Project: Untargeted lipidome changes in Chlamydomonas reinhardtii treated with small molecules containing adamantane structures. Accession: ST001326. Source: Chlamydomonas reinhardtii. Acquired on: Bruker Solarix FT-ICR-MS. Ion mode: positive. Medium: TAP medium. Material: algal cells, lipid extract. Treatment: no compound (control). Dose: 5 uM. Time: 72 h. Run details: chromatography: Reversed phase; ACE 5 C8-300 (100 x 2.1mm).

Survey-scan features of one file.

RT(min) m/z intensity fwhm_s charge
22.61 767.529 9.4e7 16 -
22.61 766.462 7.4e7 8 1
22.61 1514.537 1.3e7 10 3
22.61 1515.541 1.2e7 10 3
22.61 383.254 1.2e7 13 2
22.62 766.416 6.7e7 15 1
22.62 383.243 3.7e7 12 2
22.63 766.500 1.6e8 11 1
22.63 1655.932 3.4e7 11 1
22.63 834.585 2.1e7 11 1
22.63 383.263 2.0e7 11 2
22.63 834.552 1.2e7 6 1
22.66 726.487 2.1e7 11 1
22.67 1123.658 1.2e7 23 1
22.70 726.510 6.8e7 18 1
22.70 726.411 1.3e7 19 1
22.76 992.576 1.8e7 35 1
22.77 907.454 1.0e8 9 1
22.77 726.467 1.3e7 13 1
22.78 752.488 2.6e7 10 1
22.81 752.525 5.4e7 16 1
22.81 752.418 1.3e7 15 1
22.82 768.472 3.7e7 11 -
22.86 768.540 1.2e8 19 1
22.86 768.430 4.4e7 15 1
22.86 1658.946 3.0e7 26 1
22.86 1519.007 2.5e7 10 1
22.86 384.250 2.0e7 13 2
22.88 1651.912 2.4e7 13 1
22.88 769.476 1.8e7 9 -
22.89 836.600 2.7e7 14 1
22.90 907.408 8.8e7 31 1
22.90 762.507 2.0e7 15 1
22.90 453.735 1.6e7 30 2
22.91 768.514 7.9e7 15 1
22.92 453.718 2.5e7 31 2
22.93 907.338 5.6e7 29 1
22.93 1813.917 1.7e7 22 1
23.02 907.489 2.0e8 35 1
23.02 1718.952 1.6e7 9 1
23.03 939.515 3.6e7 17 1
23.03 768.476 1.2e7 11 1
23.06 812.532 1.0e8 13 1
23.06 812.503 7.7e7 5 1
23.07 812.462 3.5e7 10 1
23.07 812.407 3.3e7 12 1
23.07 939.424 1.3e7 22 1
23.08 406.243 1.3e7 11 2
23.11 1727.036 1.8e7 10 1
23.14 932.512 1.5e8 11 1
23.14 932.437 6.9e7 15 1
23.14 466.270 3.7e7 13 2
23.14 466.289 2.6e7 11 2
23.17 932.597 2.8e8 13 1
23.17 466.308 1.6e7 11 2
23.17 466.348 1.2e7 12 2
23.19 838.544 2.3e7 11 1
23.20 903.531 3.5e7 11 1
23.20 838.513 1.4e7 3 1
23.21 794.553 2.8e7 11 1
23.23 794.522 1.6e7 9 1
23.24 932.558 8.4e7 6 1
23.24 907.449 1.5e7 11 1
23.24 676.495 1.2e7 11 1
23.26 919.525 1.3e7 13 1
23.33 728.503 3.8e7 6 1
23.33 728.427 2.0e7 15 1
23.40 728.525 6.2e7 17 1
23.40 770.509 2.0e7 5 -
23.40 776.581 1.4e7 22 1
23.40 702.510 1.2e7 14 1
23.44 958.612 1.7e7 9 1
23.45 728.501 1.5e7 3 1
23.47 770.444 2.9e7 12 1
23.47 885.524 1.4e7 7 1
23.48 854.550 4.1e7 9 1
23.49 893.513 7.1e7 5 1
23.50 1607.020 1.9e7 9 1
23.50 1523.037 1.8e7 9 1
23.50 854.411 1.3e7 12 1
23.51 770.559 8.5e7 13 1
23.51 854.475 2.5e7 10 1
23.52 770.497 5.6e7 9 1
23.52 385.257 1.7e7 11 2
23.53 770.533 9.2e7 9 1
23.53 854.528 4.0e7 5 1
23.54 871.527 3.7e7 8 1
23.54 871.471 2.2e7 11 1
23.54 839.602 1.6e7 9 1
23.55 754.389 2.7e7 13 -
23.55 1645.990 2.5e7 13 -
23.55 1600.989 1.3e7 9 1
23.57 754.435 5.4e7 24 1
23.57 756.489 1.7e7 15 1
23.57 978.562 1.5e7 13 1
23.58 377.251 4.4e7 15 2
23.58 764.464 1.2e7 9 1
23.59 754.516 2.8e8 7 1
23.59 377.270 4.4e7 7 2
23.59 755.389 1.7e7 13 1
23.59 839.554 1.2e7 11 1
23.60 1646.736 1.4e7 5 1
23.61 839.629 1.5e7 20 1
23.62 754.540 3.7e8 11 1
23.62 1646.994 1.7e8 17 1
23.62 1639.956 3.8e7 9 1
23.62 764.527 2.2e7 10 1
23.62 377.276 2.1e7 9 2
23.62 1732.096 1.6e7 15 1
23.62 377.303 1.3e7 13 2
23.62 812.595 1.2e7 21 1
23.62 738.489 1.2e7 15 1
23.64 1646.478 1.3e7 22 1
23.67 754.483 1.3e8 7 -
23.67 1651.004 2.8e7 16 -
23.67 377.264 2.2e7 6 2
23.67 978.601 1.9e7 19 -
23.68 934.579 1.0e8 7 1
23.69 934.618 9.9e7 13 1
23.70 467.278 3.5e7 11 2
23.70 934.383 1.8e7 12 1
23.70 467.296 1.7e7 11 2
23.71 934.526 9.9e7 11 1
23.71 934.451 5.1e7 13 1
23.72 1810.051 1.3e7 10 1
23.78 978.567 1.7e7 3 -
23.80 754.516 4.0e7 6 1
23.84 1642.970 2.2e7 23 1
23.85 1777.964 1.3e7 19 -
23.89 1778.968 1.8e7 19 1
23.89 885.530 1.6e7 24 1
23.89 885.442 1.2e7 35 1
23.91 885.500 1.5e7 30 -
23.96 893.433 2.1e8 19 1
23.96 893.516 1.9e8 33 -
23.96 1787.957 1.0e8 19 -
23.96 446.730 5.9e7 19 2
23.96 446.747 3.7e7 21 2
23.96 1789.962 3.1e7 20 1
23.98 893.365 9.4e7 27 1
23.98 978.495 1.7e7 45 1
23.98 892.419 1.5e7 14 -
23.98 1785.357 1.4e7 19 1
23.98 446.766 1.3e7 27 2
24.01 893.483 2.0e8 15 1
24.01 1785.955 8.4e7 19 1
24.01 446.758 2.3e7 12 2
24.01 892.479 1.4e7 15 -
24.02 1788.959 6.5e7 19 -
24.02 892.511 1.3e7 21 -
24.05 978.596 2.1e7 26 1
24.06 1554.891 4.8e7 11 -
24.08 1555.895 8.9e7 12 -
24.08 1555.439 1.4e7 13 1
24.09 1555.720 1.7e7 3 1
24.10 894.518 1.3e8 34 1
24.11 1647.883 1.9e7 4 1
24.12 1556.897 8.5e7 12 1
24.15 748.523 5.1e7 9 1
24.15 776.583 1.7e7 14 1
24.15 663.438 1.4e7 11 1
24.16 772.573 8.8e7 9 1
24.16 1647.998 6.0e7 7 1
24.16 1640.980 2.3e7 8 1
24.16 1786.734 1.2e7 3 1
24.18 772.547 8.3e7 6 1
24.18 1527.067 2.1e7 6 1
24.18 1622.996 1.6e7 10 1
24.18 776.558 1.5e7 8 1
24.18 386.265 1.3e7 8 2
24.19 772.511 3.6e7 7 1
24.19 772.459 2.8e7 9 1
24.19 1596.987 1.4e7 10 1
24.22 869.531 2.6e7 9 1
24.23 704.505 1.8e7 9 -
24.23 917.551 1.3e7 7 1
24.24 910.620 2.1e7 7 1
24.25 704.528 7.9e7 10 1
24.26 910.533 1.3e7 9 1
24.27 730.543 8.0e7 15 1
24.27 730.441 1.2e7 15 1
24.33 936.468 9.2e7 11 1
24.33 468.818 1.4e7 5 -
24.34 936.739 1.9e7 4 -
24.35 814.611 1.8e7 22 -
24.36 468.287 7.9e7 12 2
24.36 740.505 2.3e7 13 1
24.36 312.203 1.5e7 12 3
24.36 936.306 1.2e7 12 -
24.37 756.560 2.8e8 27 -
24.37 937.625 1.9e8 7 -
24.37 1855.180 3.3e7 13 1
24.37 468.807 2.4e7 12 1
24.37 312.214 1.8e7 8 -
24.37 939.626 1.6e7 7 1
24.37 468.327 1.5e7 10 -
24.37 378.284 1.3e7 7 2
24.39 936.555 3.5e8 13 1
24.39 871.400 3.8e7 21 -
24.39 234.162 1.5e7 8 -
24.39 312.230 1.3e7 9 -
24.40 936.604 7.1e8 11 -
24.40 936.638 2.1e8 11 -
24.40 468.354 3.0e7 9 -
24.41 468.317 7.4e7 11 -
24.41 1659.061 2.4e7 17 -
24.41 1857.187 2.1e7 13 1
24.41 468.821 2.0e7 5 -
24.41 730.491 2.0e7 20 1
24.41 312.247 1.6e7 6 -
24.41 1661.068 1.2e7 17 1
24.41 378.311 1.2e7 5 -
24.42 756.449 5.7e7 11 1
24.42 938.639 4.8e7 8 -
24.44 937.390 3.5e7 13 1
24.44 1660.064 2.3e7 17 -
24.44 814.546 1.7e7 19 1
24.46 378.761 3.9e7 18 1
24.46 189.142 1.6e7 5 -
24.46 435.728 1.4e7 31 -
24.47 936.391 6.4e7 15 -
24.47 252.188 2.6e7 5 -
24.47 841.578 1.6e7 15 1
24.47 468.266 1.4e7 13 -
24.47 814.578 1.3e7 11 -
24.47 756.706 1.2e7 8 -
24.49 841.647 2.0e7 19 1
24.50 189.148 1.5e7 5 -
24.51 378.277 2.6e8 6 1
24.51 758.513 5.4e7 14 1
24.51 378.778 4.2e7 9 1
24.51 252.182 1.7e7 11 -
24.51 189.143 1.7e7 4 -
24.52 378.261 9.2e7 17 -
24.52 189.154 2.7e7 3 -
24.52 757.365 1.7e7 5 -
24.53 756.530 3.2e9 7 1
24.53 378.298 1.7e8 6 1
24.53 252.206 1.2e8 4 -
24.53 378.315 1.0e8 5 -
24.53 252.198 8.5e7 5 -
24.53 871.423 4.9e7 4 1
24.53 758.569 4.4e7 23 1
24.53 252.214 3.9e7 5 -
24.53 252.190 3.9e7 4 -
24.53 378.802 3.6e7 6 -
24.53 252.542 1.9e7 5 -
24.53 189.157 1.8e7 5 -
24.53 378.819 1.5e7 5 -
24.54 435.780 6.8e7 3 -
24.54 189.153 2.6e7 4 -
24.55 252.202 5.4e7 6 -
24.55 189.149 1.7e7 9 -
24.55 872.291 1.4e7 9 -
24.56 757.565 1.6e8 23 -
24.56 252.210 2.5e7 6 -
24.57 757.509 2.1e8 7 -
24.57 872.339 6.0e7 35 -
24.57 1512.067 4.2e7 10 1
24.57 436.305 1.9e7 6 -
24.59 872.491 2.4e8 9 -
24.59 704.512 4.5e7 9 -
24.59 1627.059 2.2e7 16 1
24.59 378.746 1.2e7 15 -
24.60 378.305 5.7e7 3 -
24.60 740.493 3.7e7 11 1
24.60 1460.035 2.6e7 11 1
24.60 704.384 1.6e7 11 1
24.61 436.273 3.6e7 8 -
24.61 873.329 1.8e7 9 1
24.61 1611.006 1.8e7 11 1
24.61 436.231 1.2e7 33 -
24.63 756.449 5.3e7 7 1
24.63 704.482 4.6e7 15 1
24.63 740.455 1.7e7 17 1
24.63 189.138 1.3e7 9 -
24.64 1742.189 1.4e7 3 -
24.67 871.437 1.0e8 3 -
24.67 704.532 9.2e7 13 1
24.67 740.507 2.2e7 7 1
24.67 704.433 1.2e7 11 1
24.69 871.049 1.3e7 29 1
24.70 871.294 4.8e7 4 -
24.70 871.211 1.2e7 7 2
24.71 436.249 6.6e7 31 1
24.72 872.480 3.8e8 6 1
24.72 436.267 6.7e7 25 1
24.72 436.766 1.7e7 27 -
24.72 290.510 1.4e7 28 -
24.73 290.851 1.5e7 28 3
24.74 290.548 2.1e7 12 -
24.74 436.749 2.1e7 30 -
24.76 871.336 9.3e7 21 -
24.78 435.771 2.5e8 15 -
24.78 435.821 8.6e7 9 -
24.78 290.519 2.9e7 17 -
24.78 217.909 2.2e7 9 -
24.78 290.876 2.1e7 9 -
24.80 871.412 1.6e8 8 -
24.80 217.903 2.4e7 12 -
24.81 290.531 7.9e7 13 -
24.82 873.338 2.3e7 15 1
24.82 1742.253 2.1e7 21 1
24.83 871.483 1.7e9 6 -
24.83 435.783 1.3e8 7 -
24.83 1741.738 1.1e8 13 -
24.83 290.533 1.0e8 6 -
24.83 1743.718 9.5e7 12 -
24.83 873.528 8.1e7 29 1
24.83 435.749 7.4e7 38 -
24.83 290.525 6.6e7 7 -
24.83 435.804 6.3e7 5 -
24.83 435.811 3.1e7 8 -
24.83 1741.202 3.0e7 8 -
24.83 870.980 2.1e7 13 -
24.83 217.899 1.6e7 3 -
24.83 217.894 1.5e7 15 -
24.83 174.319 1.5e7 5 -
24.83 874.560 1.3e7 23 1
24.83 174.321 1.2e7 12 -
24.84 290.541 1.3e8 10 -
24.84 1743.573 1.3e7 15 -
24.85 217.898 1.5e7 13 -
24.86 871.511 3.2e9 18 1
24.86 435.797 2.0e8 12 -
24.86 1742.736 1.5e8 12 -
24.86 436.300 4.7e7 14 -
24.86 870.908 3.9e7 16 1
24.86 1744.738 3.7e7 12 1
24.86 1743.466 3.4e7 23 1
24.86 871.975 1.5e7 11 -
24.86 436.324 1.3e7 13 -
24.87 290.538 6.4e7 5 -
24.88 1742.047 1.9e8 27 1
24.88 873.558 6.3e7 33 -
24.88 1743.341 1.3e7 4 1
24.90 872.408 8.0e7 34 -
24.91 871.607 7.6e7 3 -
24.91 1741.456 3.9e7 25 1
24.92 1745.054 7.4e7 25 1
24.95 871.546 2.5e8 17 1
24.95 873.407 2.5e7 35 -
24.98 435.814 1.7e7 4 2
25.01 217.891 1.5e7 29 -
25.03 938.647 1.4e7 11 1
25.03 938.552 1.4e7 9 1
25.04 1741.904 4.4e7 5 -
25.04 1744.912 1.3e7 4 1
25.11 435.775 2.7e7 5 -
25.12 871.615 1.9e7 10 -
25.16 612.542 1.3e7 15 1
25.18 706.543 8.6e7 19 -
25.22 650.639 2.0e7 14 1
25.26 733.537 3.1e7 10 -
25.27 706.450 3.0e7 19 1
25.29 707.547 3.6e7 19 1
25.33 742.522 7.1e7 12 1
25.34 706.495 7.4e7 13 1
25.34 353.254 1.9e7 17 2
25.34 1483.570 1.2e7 13 1
25.34 353.266 1.2e7 13 2
25.35 742.415 4.0e7 16 1
25.35 872.526 2.6e7 15 -
25.35 371.240 2.5e7 15 2
25.35 706.406 1.7e7 15 1
25.36 742.498 1.0e8 17 -
25.36 1483.989 5.0e7 12 1
25.36 371.253 1.6e7 15 2
25.37 742.465 1.0e8 15 1
25.37 742.367 2.2e7 17 1
25.39 758.468 5.6e7 29 -
25.39 707.528 2.1e7 7 -
25.42 743.496 4.3e7 13 1
25.42 1445.974 1.5e7 14 1
25.43 759.580 4.9e7 11 1
25.44 759.467 3.4e7 13 1
25.47 758.576 1.3e8 11 -
25.47 379.267 5.4e7 15 2
25.47 379.311 1.8e7 8 -
25.47 704.458 1.2e7 10 1
25.48 843.637 2.4e7 15 1
25.48 843.588 1.9e7 12 1
25.48 816.557 1.2e7 13 -
25.48 816.604 1.2e7 19 -
25.49 379.283 7.2e7 16 2
25.49 252.859 1.6e7 13 3
25.49 252.867 1.6e7 16 3
25.51 758.528 5.0e8 5 1
25.51 758.412 7.5e7 18 1
25.51 244.193 4.9e7 5 -
25.51 244.187 3.1e7 5 -
25.51 183.142 1.8e7 4 -
25.51 244.176 1.6e7 5 -
25.52 818.583 1.4e7 8 -
25.53 244.201 8.5e7 4 -
25.53 379.320 1.5e7 10 -
25.54 244.209 3.9e7 3 -
25.54 366.321 2.4e7 25 -
25.54 183.156 1.7e7 4 -
25.54 706.535 1.6e7 7 -
